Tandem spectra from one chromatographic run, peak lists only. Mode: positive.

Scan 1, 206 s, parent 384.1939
ProductMz,Int.
266.108,100
382.158,55
182.048,39
382.242,23
267.110,23
248.096,22
338.190,16
339.190,11
330.186,10
195.091,9
336.228,9
170.079,9
197.135,8
259.131,8
268.108,8
302.115,8
260.142,8
310.170,8
147.070,8
194.048,8
134.047,8
186.104,8
319.148,8
86.097,7
220.130,7
297.117,7
132.101,7
211.148,7

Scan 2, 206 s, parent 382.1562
ProductMz,Int.
266.108,100
382.159,84
182.051,60
380.242,50
248.097,34
237.160,24
259.131,22
380.187,19
363.192,15
84.080,15
347.186,13
350.117,13
220.134,13
363.232,13
85.080,11
366.184,10
110.069,10
336.230,10
260.133,10
267.116,10
250.094,9
373.680,9
208.132,9
223.088,9
117.053,9
177.107,9
293.131,9
366.128,8

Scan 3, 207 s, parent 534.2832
ProductMz,Int.
534.277,100
532.259,21
120.079,19
156.077,17
531.256,17
532.190,14
110.071,13
419.233,11
175.075,11
531.199,11
86.095,11
184.073,10
518.287,10
267.108,10
303.113,10
129.108,9
489.279,9
517.194,9
295.125,8
225.097,8
368.206,8
84.038,8
235.131,8
515.302,8
473.259,8
176.081,8
267.053,8
517.262,8

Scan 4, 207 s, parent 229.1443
ProductMz,Int.
229.145,100
147.117,19
165.126,19
211.133,16
207.049,10
97.064,10
193.150,10
218.070,10
204.047,10
225.092,10
175.113,9
178.033,9
200.120,9
213.060,9
216.062,9
218.109,9
150.061,9
124.965,8
196.154,8
109.102,8
219.012,8
135.079,8
203.044,8
190.125,8
217.128,8
123.074,7
153.003,7
183.012,7

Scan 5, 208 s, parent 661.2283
ProductMz,Int.
295.098,100
313.108,83
267.103,30
296.100,20
331.117,19
314.110,17
249.090,10
225.092,9
253.087,9
268.107,7
332.123,6
271.096,6
277.088,5
285.114,3
211.074,3
250.094,3
297.103,2
197.099,2
315.120,2

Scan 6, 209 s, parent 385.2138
ProductMz,Int.
385.215,100
237.162,43
220.133,40
383.207,18
383.255,13
149.061,13
383.176,11
238.162,10
121.064,10
86.096,5
107.050,5
267.098,4
131.087,4
377.215,4
169.085,4
129.051,3
263.100,3
349.197,3
245.098,3
225.167,3
229.116,3
337.664,3
369.230,3
137.094,3
374.147,3
364.123,3
367.041,3
122.068,3

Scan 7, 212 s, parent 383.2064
ProductMz,Int.
383.207,100
381.186,92
381.230,47
347.181,36
365.117,33
265.165,30
237.161,28
84.080,25
102.057,23
149.099,23
364.121,22
363.222,22
116.073,22
165.098,22
346.196,21
320.191,21
319.191,20
366.193,20
205.101,19
166.085,18
373.706,18
368.247,17
157.100,17
227.173,17
161.059,16
267.172,16
309.935,16
349.056,16

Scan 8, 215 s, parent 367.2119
ProductMz,Int.
367.213,100
116.068,29
365.195,27
350.235,22
285.183,19
365.159,18
349.206,17
365.705,17
130.049,16
223.146,16
249.072,16
267.165,16
210.075,15
171.121,14
195.099,14
152.061,13
199.146,13
331.200,12
303.205,12
315.187,12
310.189,12
235.148,12
209.078,11
147.107,11
168.112,11
239.112,11
121.042,10
195.157,10

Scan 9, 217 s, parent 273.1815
ProductMz,Int.
273.183,100
237.162,70
255.168,65
168.137,56
160.133,42
86.095,37
186.143,33
264.103,28
255.129,19
261.096,18
171.016,17
141.107,17
222.112,16
84.077,15
100.919,14
220.076,14
121.099,14
230.182,14
125.082,13
178.083,13
211.098,13
260.137,13
264.716,13
133.106,13
163.115,13
181.089,13
207.156,13
266.123,13

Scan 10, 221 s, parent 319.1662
ProductMz,Int.
166.087,100
319.169,66
194.081,60
148.076,50
301.155,46
273.161,22
291.172,18
304.116,15
302.159,14
259.145,9
135.066,9
258.111,8
202.115,7
167.089,7
149.080,7
195.085,6
317.148,6
176.072,6
231.149,6
274.158,5
317.202,5
124.075,5
138.089,5
107.051,5
191.110,4
84.080,4
230.117,4
286.110,4

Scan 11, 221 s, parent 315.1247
ProductMz,Int.
133.064,100
297.117,58
315.127,57
149.060,54
123.042,37
145.066,34
107.051,33
124.075,29
299.134,29
148.074,24
166.087,22
165.056,21
313.084,21
194.078,18
138.106,18
175.100,18
313.160,17
296.164,17
313.206,16
194.974,16
120.080,15
166.059,15
279.105,15
85.085,14
211.103,14
264.077,14
276.135,14
296.103,14

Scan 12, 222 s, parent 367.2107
ProductMz,Int.
367.211,100
365.249,15
287.126,9
365.196,9
147.080,7
365.158,7
137.061,7
351.216,6
356.896,6
225.115,6
120.075,6
333.101,6
352.211,5
121.065,5
348.186,5
95.084,5
333.248,5
313.181,5
331.151,5
260.072,5
349.240,5
324.166,5
347.133,4
179.073,4
323.187,4
234.117,4
293.185,4
86.093,4

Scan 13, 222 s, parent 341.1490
ProductMz,Int.
341.153,100
339.186,52
339.231,38
321.179,30
121.099,26
298.078,23
294.179,22
84.080,22
308.152,21
279.162,20
261.146,19
239.176,18
296.197,17
339.118,17
273.148,15
323.092,15
236.120,15
212.037,15
77.005,14
116.072,14
146.062,14
277.187,14
322.111,14
144.082,14
227.141,14
299.718,13
331.171,13
301.710,13

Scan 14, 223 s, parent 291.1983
ProductMz,Int.
291.195,100
116.069,65
91.057,63
156.077,59
110.071,48
269.185,48
119.084,44
95.081,42
273.151,39
121.063,38
245.097,32
135.079,32
208.769,32
219.171,32
240.118,32
129.068,31
284.170,31
225.160,30
261.185,30
262.182,30
271.139,30
289.142,30
195.133,29
133.052,28
181.123,28
227.128,28
281.116,28
133.077,28

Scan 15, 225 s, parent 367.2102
ProductMz,Int.
367.209,100
365.195,22
365.242,19
86.095,12
348.183,10
231.085,9
159.108,7
303.190,7
253.090,6
201.099,6
365.702,6
163.098,6
349.203,6
351.229,6
338.109,6
344.208,5
124.120,5
138.092,5
277.142,5
311.155,5
254.148,5
107.028,5
199.087,5
265.132,5
187.121,5
330.173,5
249.171,5
238.060,5

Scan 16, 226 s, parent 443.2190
ProductMz,Int.
177.055,100
443.221,66
267.174,61
145.029,36
269.189,21
250.143,19
441.249,16
387.251,15
117.031,14
441.194,13
425.226,12
225.126,12
272.124,12
369.243,10
224.057,9
268.181,9
433.742,9
243.134,9
211.147,9
389.200,9
149.060,8
359.184,8
205.064,8
441.689,8
163.094,8
132.081,7
291.175,7
441.151,7

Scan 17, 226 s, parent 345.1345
ProductMz,Int.
163.076,100
137.061,49
343.225,45
175.074,32
326.175,30
257.154,25
327.130,24
166.057,24
300.125,23
198.096,23
326.070,23
132.101,22
311.132,22
189.117,21
199.081,21
249.139,20
234.158,20
343.133,20
136.041,20
328.175,20
182.098,19
133.094,19
147.115,19
149.062,19
325.204,19
179.108,18
84.079,18
200.094,18

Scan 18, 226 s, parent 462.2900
ProductMz,Int.
150.059,100
460.213,37
460.283,37
104.052,28
133.103,23
156.076,17
147.113,16
460.720,16
275.171,15
137.058,14
429.233,14
212.113,14
329.174,13
152.055,13
175.116,13
116.067,12
201.129,12
189.113,12
459.191,12
332.159,11
334.128,11
337.125,11
459.240,11
159.119,11
161.062,11
343.155,11
227.142,11
274.127,11

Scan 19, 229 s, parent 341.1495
ProductMz,Int.
341.151,100
217.071,29
339.150,16
147.044,16
116.070,13
321.178,12
281.076,8
222.151,8
133.100,8
279.120,8
123.040,8
289.117,7
223.120,7
319.230,7
218.075,7
281.179,7
339.098,7
293.205,7
322.730,7
163.073,6
305.180,6
275.063,6
333.147,6
213.108,6
322.203,6
326.229,6
190.082,5
223.084,5

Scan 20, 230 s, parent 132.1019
ProductMz,Int.
132.100,100
86.095,77
104.007,10
102.011,7
112.029,7
113.959,7
91.051,3

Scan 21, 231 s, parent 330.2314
ProductMz,Int.
311.100,100
267.175,55
328.681,50
309.193,48
259.096,47
266.177,45
86.098,44
223.086,38
269.823,37
215.086,37
274.159,37
283.114,36
181.127,35
293.101,35
187.123,33
153.110,32
156.075,32
158.101,32
237.103,32
328.162,32
127.044,31
237.197,31
147.082,30
221.098,30
311.137,30
120.111,29
167.117,28
293.228,28

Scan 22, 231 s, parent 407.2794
ProductMz,Int.
371.261,100
86.096,91
405.192,86
405.232,62
157.104,61
353.238,58
120.085,51
391.256,50
389.272,48
392.198,45
257.100,41
400.167,40
400.744,36
201.089,36
311.197,35
349.120,35
373.169,35
351.221,34
146.100,34
388.184,34
405.716,34
158.106,33
220.074,33
239.155,33
84.074,32
385.179,32
271.177,31
318.139,31

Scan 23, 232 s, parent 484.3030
ProductMz,Int.
484.301,100
482.284,21
349.147,15
168.070,14
110.070,14
481.276,11
481.326,11
482.329,11
482.178,10
347.190,8
192.096,7
481.203,7
182.082,6
137.058,6
465.272,6
156.074,6
244.094,6
302.152,6
209.101,5
214.086,5
251.181,5
464.278,5
116.076,5
139.115,5
466.285,5
303.141,5
159.118,5
345.145,5

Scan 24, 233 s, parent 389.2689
ProductMz,Int.
389.273,100
371.257,54
353.253,45
130.066,31
354.249,29
372.263,19
387.190,19
370.260,17
387.233,15
335.240,14
239.194,14
197.138,13
225.092,13
245.123,12
201.124,12
201.159,12
233.158,12
123.078,11
135.118,11
345.136,11
327.122,11
369.237,10
263.132,10
382.682,10
387.141,10
378.691,10
166.071,9
175.114,9

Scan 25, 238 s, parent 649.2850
ProductMz,Int.
649.288,100
617.264,58
305.150,55
477.191,38
476.183,29
618.270,20
478.192,20
177.053,17
436.184,17
287.141,17
417.174,15
418.176,15
647.346,14
509.220,12
508.220,12
303.131,11
646.338,11
646.387,11
204.067,10
301.128,9
404.164,9
437.226,9
129.103,9
345.155,9
408.186,9
647.274,7
332.145,7
120.079,7

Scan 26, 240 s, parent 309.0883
ProductMz,Int.
309.089,100
263.083,58
206.084,20
281.093,15
205.077,9
264.086,6
180.082,5
207.089,4
235.086,4
217.077,4
291.077,4
282.096,4
204.069,3
234.081,3
192.070,2
216.068,2
221.073,2
178.065,1
292.082,1
191.069,1
193.073,1
291.194,1

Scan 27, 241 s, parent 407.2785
ProductMz,Int.
405.209,100
405.244,95
371.260,77
389.273,55
169.082,46
354.252,46
182.123,45
137.058,44
223.157,42
209.131,42
120.079,41
405.718,39
329.211,35
155.085,34
387.185,34
194.154,33
372.268,33
159.121,31
256.075,31
327.141,30
328.231,30
335.234,30
351.235,30
147.082,30
289.122,30
319.223,28
387.251,28
369.242,28

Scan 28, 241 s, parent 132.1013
ProductMz,Int.
132.102,100
86.095,91
108.986,6
103.051,5
113.959,4

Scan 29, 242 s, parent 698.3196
ProductMz,Int.
698.323,100
450.170,97
451.176,37
283.147,18
284.152,18
695.295,14
271.143,11
575.259,11
573.244,11
325.159,9
574.255,9
265.136,8
452.173,8
225.144,8
301.160,8
241.093,8
303.168,7
181.098,7
86.092,6
229.131,6
130.065,6
576.263,6
505.269,6
378.155,6
679.290,6
129.104,6
695.367,5
143.108,5

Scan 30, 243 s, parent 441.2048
ProductMz,Int.
177.055,100
441.204,83
265.156,51
145.028,21
178.059,10
291.136,7
439.246,6
266.157,5
117.033,5
248.133,4
439.277,4
149.060,4
421.268,3
146.028,3
439.187,3
150.061,2
179.063,2

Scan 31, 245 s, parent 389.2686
ProductMz,Int.
371.258,100
353.253,83
387.184,44
86.095,39
387.234,36
369.254,35
187.146,35
225.165,31
372.273,30
387.135,29
105.069,26
329.252,26
343.122,26
151.078,25
379.240,25
149.096,24
231.112,24
326.080,24
329.218,24
193.051,23
155.109,22
325.106,22
110.070,22
149.133,22
213.130,22
297.207,22
369.178,22
149.058,21

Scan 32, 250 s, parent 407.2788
ProductMz,Int.
407.284,100
389.267,67
371.263,59
351.238,44
387.254,42
405.221,41
157.103,35
133.103,34
405.190,33
159.118,29
391.271,26
237.116,25
353.242,24
317.234,22
389.210,22
405.264,21
253.195,19
289.182,19
210.133,18
259.164,18
283.243,18
169.087,18
405.749,18
270.156,17
187.114,17
229.105,17
309.265,17
346.212,16

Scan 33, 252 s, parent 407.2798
ProductMz,Int.
371.260,100
407.283,91
353.250,74
405.256,58
179.106,55
405.231,52
405.188,51
369.246,50
389.265,49
390.270,47
372.275,45
387.260,44
335.237,42
121.101,37
337.213,37
96.043,35
165.070,35
211.144,34
367.212,31
203.068,31
391.275,30
165.129,29
102.052,28
218.080,28
333.175,28
169.088,27
325.175,27
95.087,26

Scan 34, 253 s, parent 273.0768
ProductMz,Int.
273.077,100
123.043,56
255.065,24
179.033,21
151.040,19
227.073,12
181.067,12
180.040,9
153.018,8
188.074,6
225.056,6
110.070,6
250.163,6
258.072,5
96.049,5
245.081,5
256.064,5
244.139,5
244.760,5
255.106,5
145.053,5
168.061,5
271.091,5
249.079,4
214.177,4
240.072,4
112.992,4
152.048,4

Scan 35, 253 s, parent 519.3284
ProductMz,Int.
184.075,100
519.325,97
517.290,89
483.317,55
187.151,52
173.131,51
501.325,49
159.117,47
499.298,39
175.149,37
516.323,37
185.135,32
219.137,32
167.077,32
500.301,29
516.270,28
456.319,27
173.093,27
191.143,26
235.175,26
438.298,25
473.326,24
517.232,24
503.300,23
185.077,22
168.142,22
455.318,22
110.069,21

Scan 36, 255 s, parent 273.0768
ProductMz,Int.
273.077,100
179.035,40
148.074,21
255.068,18
213.099,16
243.180,16
182.077,15
227.076,13
116.071,13
130.081,13
270.160,12
151.038,11
147.122,11
139.078,10
123.042,10
191.149,10
262.121,10
199.076,10
104.057,9
271.144,9
185.093,9
134.067,9
151.056,9
241.155,9
203.071,9
219.104,9
263.140,9
127.037,8

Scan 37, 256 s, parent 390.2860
ProductMz,Int.
390.283,100
371.261,42
104.069,40
353.248,28
276.181,21
372.264,19
388.227,16
159.116,11
175.150,10
373.251,9
169.095,8
334.210,8
388.179,8
207.101,8
388.144,8
213.163,8
155.090,7
354.245,7
109.100,7
370.247,7
174.137,6
230.162,6
339.253,6
345.179,6
371.693,6
211.145,6
131.085,6
239.156,6

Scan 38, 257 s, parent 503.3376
ProductMz,Int.
503.335,100
159.118,75
187.150,62
173.133,55
485.324,50
487.341,48
501.297,47
467.316,43
175.147,42
121.099,41
135.116,41
501.265,40
457.328,38
485.298,38
213.167,36
486.325,35
185.127,34
500.330,29
116.073,29
158.103,28
184.075,28
171.119,27
211.115,27
221.126,26
483.265,26
465.291,26
145.100,24
449.306,24

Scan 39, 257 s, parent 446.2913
ProductMz,Int.
446.293,100
150.057,95
444.276,58
133.032,33
102.053,15
104.052,14
288.175,12
156.076,12
136.061,11
299.189,10
407.282,10
353.249,9
81.071,8
444.358,8
371.250,8
127.035,8
406.260,8
427.213,8
161.130,7
149.030,7
245.094,7
160.100,7
279.233,7
431.142,7
404.294,6
425.263,6
443.269,6
157.107,6

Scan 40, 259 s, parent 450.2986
ProductMz,Int.
450.298,100
448.278,15
156.075,10
110.070,7
404.295,5
371.258,4
448.215,4
447.274,3
217.123,2
161.133,2
372.260,2
414.304,2
433.191,2
159.120,2
271.204,2
357.177,2
405.299,2
432.318,2
229.162,2
430.288,2
432.235,2
434.233,2
396.266,2
341.256,2
223.067,2
342.170,2
447.303,2
389.284,2

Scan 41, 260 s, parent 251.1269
ProductMz,Int.
251.127,100
137.062,18
230.127,10
232.132,9
84.045,8
241.132,8
136.117,8
204.144,7
230.046,7
144.048,7
147.109,7
160.041,7
201.036,7
235.138,7
138.126,7
165.076,7
84.030,7
177.123,7
121.071,6
136.100,6
207.079,6
237.135,6
180.083,6
213.022,5
241.161,5
135.120,5
148.083,5
161.097,5

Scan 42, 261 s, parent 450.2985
ProductMz,Int.
450.297,100
448.275,11
156.076,9
404.295,4
431.319,4
187.137,3
406.310,3
137.045,2
432.249,2
448.206,2
413.307,2
279.233,2
447.278,2
440.754,2
435.249,2
223.153,2
433.223,2
110.072,2
255.190,2
136.064,2
147.120,2
353.248,2
186.135,2
189.131,2
435.285,2
213.122,2
277.163,2
145.104,2

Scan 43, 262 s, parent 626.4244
ProductMz,Int.
626.426,100
227.174,13
199.181,10
298.215,8
513.330,7
185.130,7
400.255,7
216.134,7
198.127,6
623.337,5
608.419,5
152.109,5
495.324,4
180.116,4
624.361,4
183.147,4
284.201,4
411.303,4
605.318,4
206.104,4
277.153,4
329.214,4
159.090,3
175.077,3
311.216,3
602.247,3
157.133,3
255.135,3

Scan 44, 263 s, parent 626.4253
ProductMz,Int.
626.426,100
227.176,13
216.142,10
115.088,8
185.131,8
486.253,8
199.184,8
86.095,7
298.211,7
400.260,6
624.358,5
203.133,5
608.420,5
329.219,5
189.134,4
215.142,4
139.111,4
487.268,4
183.150,4
381.247,4
623.367,4
563.329,4
399.257,4
582.395,3
602.253,3
442.304,3
143.081,3
157.135,3

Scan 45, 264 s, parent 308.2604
ProductMz,Int.
308.257,100
290.212,90
291.200,53
110.075,39
221.067,38
88.040,35
130.066,30
161.097,28
306.686,28
177.092,27
270.160,27
123.051,26
179.136,26
239.147,26
286.165,26
208.111,25
241.212,25
289.155,25
247.223,24
213.087,23
237.156,23
266.159,23
263.218,22
283.840,22
194.064,21
227.201,21
240.129,21
168.146,20

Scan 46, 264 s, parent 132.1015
ProductMz,Int.
86.095,100
132.101,61
113.966,12
121.999,4
87.095,2

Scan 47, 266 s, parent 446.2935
ProductMz,Int.
446.290,100
150.060,66
136.061,40
404.290,32
104.052,19
133.031,17
444.279,15
444.236,15
110.072,15
119.086,12
156.075,11
443.300,11
191.140,11
406.302,10
406.680,10
118.085,10
151.062,10
135.108,9
411.231,9
429.293,8
102.053,8
200.073,8
193.102,8
239.181,8
279.233,8
428.250,8
152.110,7
432.282,7

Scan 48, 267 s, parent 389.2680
ProductMz,Int.
387.257,100
389.265,90
371.257,59
353.247,51
369.235,44
245.168,39
387.185,35
119.084,28
185.122,28
211.140,27
231.086,26
243.139,24
351.231,24
354.237,24
163.114,23
335.225,23
373.201,23
229.162,22
170.107,21
317.198,21
372.214,20
372.278,20
199.151,19
341.245,19
271.209,19
311.215,19
374.119,18
212.143,17

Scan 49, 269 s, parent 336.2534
ProductMz,Int.
336.256,100
334.237,97
312.182,12
316.193,11
246.227,11
280.192,10
321.168,10
320.198,10
298.198,9
274.218,9
282.150,8
216.139,8
134.092,8
303.124,8
288.710,7
334.707,7
211.014,7
317.194,7
75.042,7
197.111,7
211.111,7
211.152,7
220.048,7
292.158,7
135.077,6
225.083,6
210.113,6
312.675,6

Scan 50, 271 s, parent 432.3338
ProductMz,Int.
432.335,100
118.085,77
430.225,9
146.029,7
124.041,7
430.274,6
164.109,5
230.150,5
416.253,5
314.195,4
429.722,4
120.067,4
142.072,4
361.291,4
86.093,4
430.320,4
139.075,4
352.203,4
414.297,4
368.708,4
384.220,3
97.015,3
196.079,3
414.249,3
426.171,3
136.083,3
182.084,3
371.206,3

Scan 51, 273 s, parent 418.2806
ProductMz,Int.
400.272,100
418.282,72
416.341,35
382.256,29
401.272,27
340.250,23
398.251,20
364.249,17
416.266,17
336.224,15
383.266,13
305.211,13
133.105,11
148.118,9
304.226,8
276.233,8
338.233,7
399.180,7
322.240,7
399.262,7
104.066,6
358.260,6
227.101,6
121.104,6
235.146,6
372.164,5
249.173,5
308.195,5

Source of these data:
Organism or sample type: Mus musculus
Mass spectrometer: maXis
Strain: C57Bl/6
Extract: ethanol-water (9:1)
Health: no IgA
Method: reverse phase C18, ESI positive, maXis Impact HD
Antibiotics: none
Genotype: Iga knockout
Material: feces
Treatment: normal chow diet
Time: 6 months
Dataset: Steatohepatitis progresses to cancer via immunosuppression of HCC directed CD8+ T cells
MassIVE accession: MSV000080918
